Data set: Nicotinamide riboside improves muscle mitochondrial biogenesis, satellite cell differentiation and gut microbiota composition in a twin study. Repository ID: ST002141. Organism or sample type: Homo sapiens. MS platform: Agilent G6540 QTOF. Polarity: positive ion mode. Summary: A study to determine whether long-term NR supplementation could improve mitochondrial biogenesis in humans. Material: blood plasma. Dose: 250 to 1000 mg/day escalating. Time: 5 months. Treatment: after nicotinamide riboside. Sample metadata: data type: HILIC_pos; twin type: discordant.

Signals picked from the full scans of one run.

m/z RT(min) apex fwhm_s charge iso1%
800.585 0.73 4.4e3 3 1 34
174.149 0.73 4.3e3 2 - -
1364.818 0.73 3.6e3 2 - -
651.480 0.73 3.1e3 2 - -
726.540 0.74 6.4e3 2 1 46
384.040 0.74 5.0e3 4 1 14
206.139 0.74 3.7e3 2 - -
622.445 0.74 2.9e3 2 - -
142.159 0.74 2.7e3 2 - -
344.280 0.75 9.6e4 2 1 22
366.265 0.75 1.3e4 3 1 21
114.091 0.75 1.2e4 7 - -
765.530 0.75 9.8e3 2 - -
136.112 0.75 3.9e3 15 - -
158.154 0.75 3.0e3 15 - -
342.265 0.76 9.5e4 3 1 20
774.571 0.76 1.6e4 3 1 48
740.524 0.76 6.6e3 2 1 45
330.264 0.77 8.5e3 4 1 23
138.128 0.77 5.9e3 2 - -
139.050 0.78 3.9e3 3 - -
532.439 0.78 2.8e3 18 1 34
340.249 0.79 8.4e3 4 1 22
748.536 0.79 4.4e3 5 - -
452.229 0.79 3.5e3 4 1 26
416.351 0.80 4.1e3 2 1 31
328.249 0.81 4.3e4 4 1 19
408.368 0.81 2.7e3 39 - -
316.249 0.82 2.7e5 4 1 18
764.531 0.82 4.3e3 5 - -
153.066 0.83 4.3e5 4 1 7
140.143 0.83 1.5e4 4 1 15
146.081 0.83 5.3e3 2 - -
438.379 0.83 4.9e3 155 - -
136.039 0.84 3.2e4 2 1 9
338.233 0.84 3.9e3 4 1 21
314.233 0.85 9.3e4 4 1 17
174.149 0.85 5.1e4 2 1 11
284.171 0.85 1.2e4 2 - -
267.144 0.85 8.1e3 2 - -
302.232 0.87 2.8e4 2 1 18
183.113 0.87 5.0e3 3 - -
190.144 0.87 3.9e3 4 - -
633.256 0.87 3.5e3 7 1 48
284.295 0.87 2.8e3 19 - -
116.070 0.88 1.5e4 3 - -
144.982 0.88 8.1e3 19 - -
490.353 0.88 6.8e3 6 - -
124.112 0.88 3.9e3 3 - -
184.170 0.89 8.3e4 3 1 11
442.352 0.89 5.7e3 4 1 30
312.217 0.90 2.8e4 3 1 21
601.265 0.90 7.1e3 6 1 41
160.097 0.90 3.6e3 3 - -
96.044 0.91 5.9e3 4 - -
394.353 0.91 4.4e3 44 1 32
146.980 0.91 3.7e3 19 - -
303.222 0.91 3.2e3 2 - -
811.669 0.92 3.8e4 5 1 50
813.682 0.92 1.7e4 6 1 36
300.216 0.92 9.9e3 4 1 16
156.138 0.92 5.7e3 3 - -
371.327 0.92 3.2e3 4 1 30
785.652 0.93 2.1e4 5 1 47
809.652 0.93 7.8e3 5 1 51
448.305 0.93 6.8e3 3 - -
121.051 0.93 6.4e3 18 - -
358.260 0.93 4.6e3 6 1 17
416.338 0.93 4.4e3 4 1 31
799.668 0.93 4.3e3 6 1 50
288.218 0.94 1.7e5 3 1 15
783.636 0.94 5.4e3 5 - -
414.322 0.94 5.3e3 4 1 34
663.454 0.94 3.2e3 18 - -
301.119 0.94 2.7e3 11 1 27
310.202 0.95 4.2e4 4 1 19
759.630 0.95 6.3e3 4 - -
922.010 0.95 5.9e3 19 - -
190.144 0.95 5.7e3 2 - -
276.199 0.95 4.1e3 4 1 18
150.058 0.96 1.8e4 2 1 7
757.622 0.96 1.1e4 5 - -
86.060 0.96 7.0e3 2 - -
116.107 0.97 7.3e3 2 - -
202.181 0.97 4.0e3 3 - -
412.306 0.97 3.7e3 4 1 28
666.333 0.98 1.6e4 4 1 35
274.184 0.98 4.9e3 2 1 18
228.196 0.98 3.7e3 18 - -
330.228 0.98 3.2e3 2 - -
342.184 0.98 2.9e3 3 - -
729.591 0.99 5.3e4 5 1 47
731.604 0.99 2.1e4 5 1 38
727.574 0.99 9.6e3 5 1 46
388.306 1.00 1.3e4 3 1 27
338.342 1.00 1.0e4 34 1 27
466.209 1.00 8.9e3 3 1 29
717.590 1.00 5.8e3 5 1 47
410.290 1.00 4.0e3 3 1 29
386.290 1.01 1.6e4 3 1 26
